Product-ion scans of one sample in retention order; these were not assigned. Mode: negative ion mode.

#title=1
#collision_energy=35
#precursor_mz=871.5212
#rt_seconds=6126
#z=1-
m/z;rel. int. (%)
379.361;4.1
479.457;3.1
493.568;6.5
537.473;4.9
563.194;4.8
579.635;5.3
707.439;100.0
723.970;3.0
725.462;65.7
755.413;3.3
766.989;6.4
775.350;3.9
809.435;6.0
811.099;10.5
813.625;4.8
827.536;27.1
843.609;3.9
853.471;22.0

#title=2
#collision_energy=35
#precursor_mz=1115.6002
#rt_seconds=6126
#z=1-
m/z;rel. int. (%)
555.638;32.5
785.767;46.8
787.742;52.3
801.742;19.6
821.924;34.0
855.644;28.2
864.003;13.8
932.546;100.0
939.205;17.9
942.790;19.6
1023.904;15.2
1055.885;24.5
1057.931;25.4
1071.723;47.1
1096.507;21.1
1097.189;65.9
1097.921;58.9
1100.232;22.4

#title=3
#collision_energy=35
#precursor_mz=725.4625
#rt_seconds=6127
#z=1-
m/z;rel. int. (%)
267.247;4.7
285.271;8.7
311.300;5.9
413.242;6.6
431.359;16.7
453.475;3.4
579.517;100.0
622.036;3.7
639.516;4.7
640.887;9.7
665.619;4.6
680.815;5.2
681.666;3.8
688.769;5.3
690.586;3.3
704.862;9.1
706.576;16.1
707.572;32.0

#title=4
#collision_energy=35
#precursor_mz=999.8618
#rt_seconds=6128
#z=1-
m/z;rel. int. (%)
380.944;7.6
475.456;6.2
523.441;6.2
535.926;7.7
602.692;9.8
653.589;6.2
717.276;3.4
749.472;5.2
758.403;11.7
762.528;4.8
845.610;14.3
883.508;6.2
930.113;6.9
955.731;8.3
958.486;11.2
980.580;7.9
982.570;100.0
983.526;65.1

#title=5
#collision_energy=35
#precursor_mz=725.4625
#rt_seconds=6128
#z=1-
m/z;rel. int. (%)
285.194;12.5
286.323;3.9
311.297;10.7
413.315;13.6
431.308;26.2
432.382;11.4
579.409;100.0
580.424;36.5
594.033;4.3
639.599;5.1
663.630;5.2
665.650;4.1
681.337;10.1
682.047;5.3
689.857;4.5
707.542;28.1
708.596;14.3
711.211;3.7

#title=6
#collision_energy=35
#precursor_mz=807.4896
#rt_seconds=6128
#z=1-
m/z;rel. int. (%)
565.728;9.2
605.866;8.0
691.692;12.1
717.594;16.7
729.768;11.3
733.022;10.4
733.796;13.9
744.507;9.0
746.984;10.4
747.987;11.9
748.843;18.2
749.683;11.3
761.261;57.7
762.660;27.0
763.607;12.1
787.031;11.4
788.742;30.8
789.590;100.0

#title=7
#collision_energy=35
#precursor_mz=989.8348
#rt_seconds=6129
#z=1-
m/z;rel. int. (%)
535.497;40.7
567.501;76.5
679.438;100.0
703.765;63.2
824.458;28.3
842.438;28.4
878.182;26.0
905.554;30.7
927.290;33.3
945.810;28.9
959.914;28.4
985.452;45.3

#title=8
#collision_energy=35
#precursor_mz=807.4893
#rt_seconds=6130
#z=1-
m/z;rel. int. (%)
481.557;12.2
596.019;14.6
636.754;16.4
692.848;10.5
715.735;13.4
719.820;10.0
744.747;18.9
745.684;14.8
746.838;18.1
747.713;42.9
749.647;45.1
760.556;18.6
761.390;45.3
763.811;23.9
764.606;12.9
779.366;9.8
788.619;68.9
789.559;100.0

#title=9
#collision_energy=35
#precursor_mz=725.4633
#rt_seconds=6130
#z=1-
m/z;rel. int. (%)
267.202;3.9
285.313;5.7
311.263;8.3
413.408;10.6
431.265;21.1
553.728;4.0
579.444;100.0
580.527;54.3
593.868;3.8
621.670;3.7
663.545;3.5
665.752;4.5
676.961;4.2
681.579;6.3
682.564;5.2
707.473;28.6
708.505;18.2
711.530;5.2

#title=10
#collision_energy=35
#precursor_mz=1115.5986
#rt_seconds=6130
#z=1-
m/z;rel. int. (%)
578.145;36.2
673.661;26.9
713.354;9.9
746.234;20.3
889.216;12.5
955.919;21.6
965.903;11.7
1009.688;42.3
1022.993;12.5
1055.513;13.8
1056.846;11.2
1071.794;51.7
1084.082;13.8
1096.958;29.2
1097.729;100.0

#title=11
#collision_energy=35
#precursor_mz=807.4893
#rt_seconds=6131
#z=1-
m/z;rel. int. (%)
634.549;10.1
691.401;12.4
702.656;10.2
717.784;9.8
732.031;11.2
745.834;16.0
747.533;27.4
749.788;31.5
750.664;14.2
762.184;25.8
762.848;13.9
764.075;12.0
764.845;13.2
767.557;16.5
771.900;19.8
777.511;30.4
789.716;100.0
790.744;56.3

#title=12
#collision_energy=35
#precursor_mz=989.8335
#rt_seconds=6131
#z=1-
m/z;rel. int. (%)
350.286;12.5
465.717;16.7
591.595;23.1
625.572;38.7
767.648;35.3
859.755;13.7
891.859;38.1
928.034;18.8
945.463;43.3
948.075;25.2
970.885;34.7
971.584;100.0

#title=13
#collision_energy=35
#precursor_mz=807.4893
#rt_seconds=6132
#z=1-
m/z;rel. int. (%)
507.652;9.5
549.655;12.0
635.022;10.0
692.456;9.5
707.628;9.0
719.307;14.2
729.876;10.0
744.939;9.3
745.652;13.0
747.665;61.7
749.125;13.3
760.343;9.2
761.418;64.9
762.795;23.6
763.687;11.9
771.564;9.8
788.600;57.6
789.707;100.0

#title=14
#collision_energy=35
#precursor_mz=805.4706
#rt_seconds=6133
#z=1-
m/z;rel. int. (%)
423.415;2.9
563.671;2.7
647.523;5.1
730.477;7.7
731.575;8.3
742.796;7.1
743.776;11.2
744.931;6.6
745.880;5.5
746.695;2.9
747.764;2.8
758.784;16.7
759.405;100.0
760.719;13.5
761.754;16.7
776.877;4.1
786.818;15.6
787.750;23.4

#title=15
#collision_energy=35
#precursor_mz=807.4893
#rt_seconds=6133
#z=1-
m/z;rel. int. (%)
478.160;8.6
514.076;12.6
537.351;9.8
620.462;7.4
675.972;8.9
703.664;13.2
705.521;16.4
745.990;11.4
746.700;15.8
747.981;8.5
749.554;22.8
761.929;22.0
763.844;16.9
764.906;14.9
771.831;9.7
777.618;21.2
789.714;100.0
790.742;51.5

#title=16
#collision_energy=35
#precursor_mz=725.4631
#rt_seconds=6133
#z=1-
m/z;rel. int. (%)
413.318;15.6
431.268;30.1
479.803;7.3
579.455;88.3
580.454;57.4
593.207;7.1
617.317;6.7
642.063;12.0
666.221;12.5
667.668;6.5
674.581;5.5
678.771;5.8
680.264;6.6
681.397;8.5
682.049;7.1
707.490;100.0
708.548;37.7
711.612;11.4

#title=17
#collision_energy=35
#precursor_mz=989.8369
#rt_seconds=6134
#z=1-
m/z;rel. int. (%)
340.392;40.9
713.130;56.8
720.630;42.8
737.366;43.0
744.957;29.3
930.667;54.9
954.746;92.1
972.368;100.0
973.828;33.9

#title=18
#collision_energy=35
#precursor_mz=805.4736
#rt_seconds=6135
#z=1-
m/z;rel. int. (%)
617.715;2.8
713.280;5.0
717.745;4.1
729.622;4.3
730.697;3.5
731.734;5.0
743.898;4.0
745.660;7.9
747.337;14.3
758.304;9.9
759.442;100.0
760.741;3.0
761.487;5.8
763.514;4.7
769.532;4.9
775.704;4.2
786.877;22.8
787.816;30.4

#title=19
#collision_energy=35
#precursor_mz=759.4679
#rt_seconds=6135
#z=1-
m/z;rel. int. (%)
249.223;13.8
253.131;2.1
273.086;1.8
291.199;100.0
413.373;5.7
485.131;2.0
509.213;21.1
523.294;1.6
527.116;27.6
655.142;2.1
702.603;2.1
703.637;2.7
712.490;15.0
713.484;10.2
714.714;2.4
715.674;2.7
740.428;2.3
741.444;3.8

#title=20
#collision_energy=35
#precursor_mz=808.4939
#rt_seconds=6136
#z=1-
m/z;rel. int. (%)
479.706;4.9
578.872;4.9
641.339;4.7
717.753;4.6
719.636;17.1
733.896;4.5
744.448;4.9
746.717;9.9
747.687;21.5
748.711;19.3
749.854;6.3
762.140;16.0
763.722;15.1
772.646;9.9
777.489;18.2
779.763;5.1
789.730;100.0
790.747;37.3

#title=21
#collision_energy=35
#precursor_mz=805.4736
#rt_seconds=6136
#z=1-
m/z;rel. int. (%)
523.272;7.4
605.622;5.5
689.528;6.8
731.169;8.3
732.987;5.9
743.588;15.3
744.623;20.5
745.742;38.8
747.594;20.8
748.453;9.3
759.266;19.1
760.430;60.4
761.820;37.8
762.708;18.1
769.824;9.0
777.835;8.2
787.615;100.0
788.659;42.9

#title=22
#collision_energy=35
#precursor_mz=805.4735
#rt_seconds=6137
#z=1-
m/z;rel. int. (%)
689.561;4.7
717.598;5.8
742.532;11.2
743.272;4.6
743.918;17.0
745.630;17.1
747.222;11.6
747.856;6.9
758.652;23.1
759.529;100.0
760.698;15.3
761.615;12.6
769.416;8.0
776.578;3.8
777.778;4.9
785.017;4.1
786.721;25.0
787.656;55.8

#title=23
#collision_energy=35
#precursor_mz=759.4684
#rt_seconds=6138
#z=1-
m/z;rel. int. (%)
249.296;19.5
253.207;2.5
273.341;1.3
291.265;100.0
413.322;5.9
427.398;2.8
509.300;26.3
523.315;3.4
527.263;28.6
663.112;1.3
699.467;1.3
702.566;2.1
703.605;1.3
712.491;10.2
713.596;6.9
714.790;2.7
715.732;3.8
741.547;3.3

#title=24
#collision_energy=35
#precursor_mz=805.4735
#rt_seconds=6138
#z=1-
m/z;rel. int. (%)
575.702;10.7
689.615;12.2
717.598;16.7
732.782;10.9
743.764;47.9
745.775;21.9
746.628;15.9
747.727;17.6
759.873;48.4
760.568;81.2
761.826;48.2
762.685;30.7
767.000;13.3
770.624;10.1
777.327;12.0
778.166;14.0
787.643;100.0
788.746;34.2

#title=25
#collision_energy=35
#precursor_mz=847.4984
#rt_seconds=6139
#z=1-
m/z;rel. int. (%)
555.172;1.0
683.532;4.7
701.503;100.0
803.777;1.7
828.640;1.2
829.696;5.2

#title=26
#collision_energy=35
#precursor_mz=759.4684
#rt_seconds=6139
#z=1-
m/z;rel. int. (%)
249.209;24.1
250.238;11.7
291.194;100.0
292.312;66.5
507.393;7.9
509.194;12.1
510.243;23.5
527.196;22.7
528.285;24.4
697.642;4.4
713.575;8.3
714.500;7.5
715.614;13.4
716.570;10.4
741.519;10.6
742.581;7.8
743.682;4.6
745.525;9.8

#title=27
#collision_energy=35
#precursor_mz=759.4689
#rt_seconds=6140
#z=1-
m/z;rel. int. (%)
249.251;15.9
253.071;1.9
273.274;2.2
291.187;100.0
413.350;3.1
484.959;1.6
509.185;23.3
527.173;27.0
694.869;1.9
702.341;2.3
703.691;2.1
712.451;10.5
713.550;10.2
714.632;2.5
715.640;5.1
723.505;2.2
740.756;2.3
741.530;3.7

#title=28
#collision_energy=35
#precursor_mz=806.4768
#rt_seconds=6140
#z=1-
m/z;rel. int. (%)
639.815;5.6
656.817;6.3
715.695;7.0
718.012;8.4
731.644;11.1
743.708;27.4
744.980;20.3
745.934;16.3
746.865;11.6
747.688;17.8
759.842;26.6
760.581;52.4
761.914;23.3
762.715;13.8
764.085;5.4
786.706;6.9
787.769;100.0
788.788;28.3

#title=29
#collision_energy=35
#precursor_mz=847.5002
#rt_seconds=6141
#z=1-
m/z;rel. int. (%)
555.434;2.3
683.466;6.6
701.436;100.0
802.776;1.5
828.873;1.8
829.629;3.8

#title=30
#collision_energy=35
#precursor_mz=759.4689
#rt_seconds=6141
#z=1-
m/z;rel. int. (%)
249.255;20.9
291.229;100.0
292.224;69.2
507.313;20.0
509.198;23.6
510.230;27.5
527.134;21.6
528.281;35.4
633.696;8.6
697.379;8.4
713.871;7.5
714.482;26.0
715.479;12.6
716.599;12.5
741.553;21.6
742.675;13.2
743.542;8.6
745.574;34.7

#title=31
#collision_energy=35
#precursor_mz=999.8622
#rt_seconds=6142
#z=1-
m/z;rel. int. (%)
539.652;5.2
579.673;7.7
729.570;3.7
747.525;4.4
770.487;10.1
785.570;4.0
788.401;4.7
845.565;6.5
920.233;10.2
937.788;2.9
939.149;6.2
954.964;3.4
956.181;4.2
980.341;3.9
981.594;100.0
982.703;32.3
983.802;4.0

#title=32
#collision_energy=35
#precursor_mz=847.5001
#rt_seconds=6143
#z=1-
m/z;rel. int. (%)
555.418;1.4
683.360;5.0
701.450;100.0
785.689;1.0
803.652;1.2
828.828;3.4
829.769;3.3

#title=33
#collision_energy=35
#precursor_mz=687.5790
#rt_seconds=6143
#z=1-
m/z;rel. int. (%)
373.342;1.9
530.818;2.1
532.309;2.5
538.683;3.6
551.354;3.1
566.965;1.9
595.485;2.0
620.433;4.2
624.411;1.9
625.342;2.7
627.513;2.3
628.463;7.3
630.121;4.0
641.564;5.5
642.656;100.0
644.084;10.1
670.519;12.7
671.580;8.0

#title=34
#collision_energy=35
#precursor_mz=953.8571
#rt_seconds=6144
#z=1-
m/z;rel. int. (%)
699.591;20.4
700.701;61.0
867.713;1.0
926.724;1.1
936.551;1.9
938.839;100.0

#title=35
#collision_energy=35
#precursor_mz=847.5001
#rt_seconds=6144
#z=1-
m/z;rel. int. (%)
555.480;1.4
684.004;2.9
684.613;4.1
701.433;25.6
702.495;100.0
785.997;1.4
788.013;2.6
788.990;1.3
802.675;1.7
803.995;1.6
804.709;1.5
829.791;8.5
830.843;2.6

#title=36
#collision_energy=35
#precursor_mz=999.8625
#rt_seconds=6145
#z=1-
m/z;rel. int. (%)
601.047;3.8
669.469;16.2
745.115;4.9
770.230;15.2
798.242;4.5
827.413;3.5
852.679;7.7
891.553;5.6
956.000;5.6
957.781;4.1
962.485;10.3
981.557;59.8
982.422;100.0

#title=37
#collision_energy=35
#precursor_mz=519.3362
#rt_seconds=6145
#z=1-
m/z;rel. int. (%)
263.127;1.5
265.099;13.6
266.180;3.6
385.324;12.3
457.269;1.1
459.410;1.4
463.336;1.7
465.377;1.2
473.282;1.5
475.362;32.8
476.311;14.8
477.420;1.8
483.365;1.1
501.373;100.0
502.481;36.7
503.359;36.1
504.367;17.1

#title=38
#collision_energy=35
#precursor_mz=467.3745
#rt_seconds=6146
m/z;rel. int. (%)
379.413;1.0
405.443;28.6
407.461;1.9
409.456;1.8
421.481;10.7
422.739;1.2
423.465;7.6
431.396;10.9
449.385;100.0
450.284;17.9
451.279;2.3

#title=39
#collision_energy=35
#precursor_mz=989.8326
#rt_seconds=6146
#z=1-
m/z;rel. int. (%)
803.539;48.1
821.356;16.1
858.605;61.9
869.710;18.3
899.930;24.9
930.287;22.8
931.900;67.5
942.554;20.7
945.365;40.3
971.807;100.0

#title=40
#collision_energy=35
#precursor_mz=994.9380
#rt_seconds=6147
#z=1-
m/z;rel. int. (%)
473.563;11.6
681.295;21.9
685.508;35.6
722.405;15.1
725.188;9.9
740.239;16.0
753.782;46.0
789.828;9.9
846.750;13.3
858.292;12.5
876.069;19.4
902.633;10.8
920.857;26.2
933.629;44.2
951.611;17.7
976.621;100.0
977.520;59.3
992.472;10.0

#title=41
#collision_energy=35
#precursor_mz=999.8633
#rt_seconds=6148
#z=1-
m/z;rel. int. (%)
533.532;8.9
557.213;6.1
714.239;3.4
778.889;5.7
792.542;7.0
869.505;8.0
920.205;12.0
938.547;10.2
939.770;9.3
956.100;23.3
978.692;8.4
981.479;19.5
982.512;100.0
995.331;10.3

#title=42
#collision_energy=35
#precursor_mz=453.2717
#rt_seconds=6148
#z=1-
m/z;rel. int. (%)
339.386;1.4
389.383;1.4
393.430;3.3
395.309;5.3
407.365;100.0
408.457;3.8
409.398;8.0
417.421;1.0
423.444;1.5
434.825;8.4
435.445;39.5

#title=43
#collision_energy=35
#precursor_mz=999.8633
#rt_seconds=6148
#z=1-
m/z;rel. int. (%)
391.243;10.5
399.369;12.9
402.791;13.5
671.333;11.1
731.544;12.8
787.306;12.3
801.995;14.8
805.774;15.9
853.887;12.9
939.981;19.5
940.989;27.3
943.521;14.1
956.847;27.5
957.869;27.7
966.227;11.4
983.296;39.4
984.105;100.0
996.898;12.9

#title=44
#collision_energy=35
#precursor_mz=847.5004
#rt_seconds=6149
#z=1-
m/z;rel. int. (%)
683.538;2.0
684.545;6.5
701.472;33.1
702.541;100.0
785.586;2.1
787.778;1.7
789.603;1.4
803.771;1.9
829.741;5.3
830.813;2.4

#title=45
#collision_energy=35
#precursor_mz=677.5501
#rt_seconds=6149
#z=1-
m/z;rel. int. (%)
339.329;4.3
589.515;6.4
593.205;13.3
597.688;4.4
603.560;6.9
605.815;4.4
613.053;6.6
614.527;4.5
615.657;21.0
617.490;9.7
619.500;8.2
623.373;4.7
631.631;19.8
632.870;15.0
633.705;40.3
641.625;20.9
657.935;6.7
659.524;100.0

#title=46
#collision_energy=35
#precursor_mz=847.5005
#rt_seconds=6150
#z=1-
m/z;rel. int. (%)
556.537;1.3
683.486;3.5
684.472;6.6
701.417;32.0
702.446;100.0
787.516;1.4
829.631;4.6
830.782;3.7

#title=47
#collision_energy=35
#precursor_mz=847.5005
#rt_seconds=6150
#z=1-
m/z;rel. int. (%)
277.061;4.2
289.238;4.9
595.385;3.2
684.509;9.8
685.610;7.2
701.423;14.6
702.500;79.4
703.549;100.0
773.496;3.1
785.116;2.4
788.516;2.7
790.590;2.3
803.465;8.1
804.786;2.7
805.763;4.4
830.588;3.5
831.619;15.7
833.530;4.1

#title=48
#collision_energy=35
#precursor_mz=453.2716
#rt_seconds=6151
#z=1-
m/z;rel. int. (%)
381.315;1.1
389.443;1.0
391.470;13.0
393.317;3.1
395.284;6.0
407.305;100.0
408.203;1.4
409.435;6.4
411.049;1.0
435.452;20.5

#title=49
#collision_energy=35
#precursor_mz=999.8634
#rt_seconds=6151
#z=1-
m/z;rel. int. (%)
416.510;9.8
463.219;13.4
560.356;11.0
575.348;5.8
605.341;11.4
609.147;15.3
685.933;10.9
711.836;5.4
723.777;14.8
761.931;10.2
852.114;5.4
882.000;14.2
923.987;9.2
938.248;5.4
957.516;10.8
965.825;5.4
983.669;100.0
984.666;18.6

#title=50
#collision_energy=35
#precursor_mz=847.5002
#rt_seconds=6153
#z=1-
m/z;rel. int. (%)
277.218;5.3
289.299;6.4
683.993;4.0
684.932;3.7
685.619;7.3
701.752;18.2
702.536;66.0
703.577;100.0
759.730;2.9
785.463;3.6
789.467;6.6
790.711;2.7
802.835;4.3
803.521;5.4
805.611;3.1
830.944;5.3
831.860;4.7
833.435;7.6

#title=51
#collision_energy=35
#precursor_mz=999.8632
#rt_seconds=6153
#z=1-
m/z;rel. int. (%)
707.733;16.7
756.566;13.4
769.840;26.8
789.269;9.3
903.794;10.1
911.567;12.5
916.369;7.7
931.666;29.3
941.746;18.2
957.973;52.0
959.382;8.5
965.908;23.0
983.688;100.0
984.743;45.1
985.622;31.7
987.053;11.6

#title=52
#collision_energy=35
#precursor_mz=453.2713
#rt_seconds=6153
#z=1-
m/z;rel. int. (%)
379.294;1.1
391.344;18.0
393.433;3.9
395.421;6.2
407.404;100.0
408.454;2.2
409.336;7.0
417.193;1.7
435.381;28.1

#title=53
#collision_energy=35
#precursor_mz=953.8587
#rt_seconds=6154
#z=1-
m/z;rel. int. (%)
699.112;3.8
699.729;77.3
893.819;1.1
937.869;100.0

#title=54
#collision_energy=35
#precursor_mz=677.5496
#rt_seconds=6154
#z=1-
m/z;rel. int. (%)
509.326;7.2
555.365;7.0
591.742;7.0
593.152;8.8
603.529;6.1
612.945;8.8
614.412;8.9
615.615;45.4
617.276;22.9
619.393;22.6
631.413;30.4
632.737;13.2
633.691;49.1
635.174;7.6
641.326;23.1
658.980;35.3
659.591;100.0
660.595;7.8

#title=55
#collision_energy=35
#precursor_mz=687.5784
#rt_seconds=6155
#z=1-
m/z;rel. int. (%)
241.256;1.3
333.324;1.1
424.451;1.1
427.173;2.1
507.997;1.4
549.371;1.8
599.748;1.5
603.427;1.9
605.683;1.7
619.750;1.7
625.738;1.6
627.526;1.1
641.602;100.0
643.433;9.6
651.359;1.8
659.509;1.2
666.776;1.4
669.440;7.7

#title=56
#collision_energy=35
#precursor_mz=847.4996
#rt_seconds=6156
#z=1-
m/z;rel. int. (%)
289.304;5.6
525.371;4.7
683.940;2.2
684.643;2.2
685.465;5.8
701.495;12.8
702.473;76.4
703.523;100.0
761.482;2.4
768.653;2.6
785.261;6.9
789.666;5.2
803.064;12.6
805.165;2.3
805.772;2.6
830.821;8.6
831.804;8.9
833.543;3.6

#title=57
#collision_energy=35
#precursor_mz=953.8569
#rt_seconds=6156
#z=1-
m/z;rel. int. (%)
623.722;1.0
699.550;90.2
935.965;1.2
937.860;100.0

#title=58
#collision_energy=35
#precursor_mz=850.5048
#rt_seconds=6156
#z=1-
m/z;rel. int. (%)
277.306;11.9
278.184;7.3
289.329;13.0
525.942;8.5
685.667;9.5
686.738;7.9
702.512;20.4
703.478;71.4
704.476;100.0
785.909;13.6
788.507;19.1
790.204;10.9
802.918;7.0
803.916;17.1
805.652;8.5
831.687;58.6
832.623;35.5
834.560;7.9

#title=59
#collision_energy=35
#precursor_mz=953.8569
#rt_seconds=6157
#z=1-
m/z;rel. int. (%)
431.275;1.0
699.770;33.4
700.611;50.5
919.247;1.4
938.809;100.0
939.531;2.3

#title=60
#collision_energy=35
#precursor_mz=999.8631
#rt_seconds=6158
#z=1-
m/z;rel. int. (%)
448.342;3.8
620.435;5.1
636.932;7.0
666.871;6.2
678.882;4.0
720.524;10.4
758.177;5.7
760.871;9.3
882.308;4.3
926.934;3.5
953.276;5.4
954.187;7.6
956.769;6.4
980.780;5.4
982.431;100.0
983.473;27.8
984.901;24.6
994.586;2.9

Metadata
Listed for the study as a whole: Petroselinum crispum, blank sample
Mass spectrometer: LTQ-FT (Thermo Fisher Scientific)
Sample: treatment: greenhouse grown, 15N labeled; cultivar: Paramount; organism: Petroselinum crispum
Study: LC-MS analysis of parsley
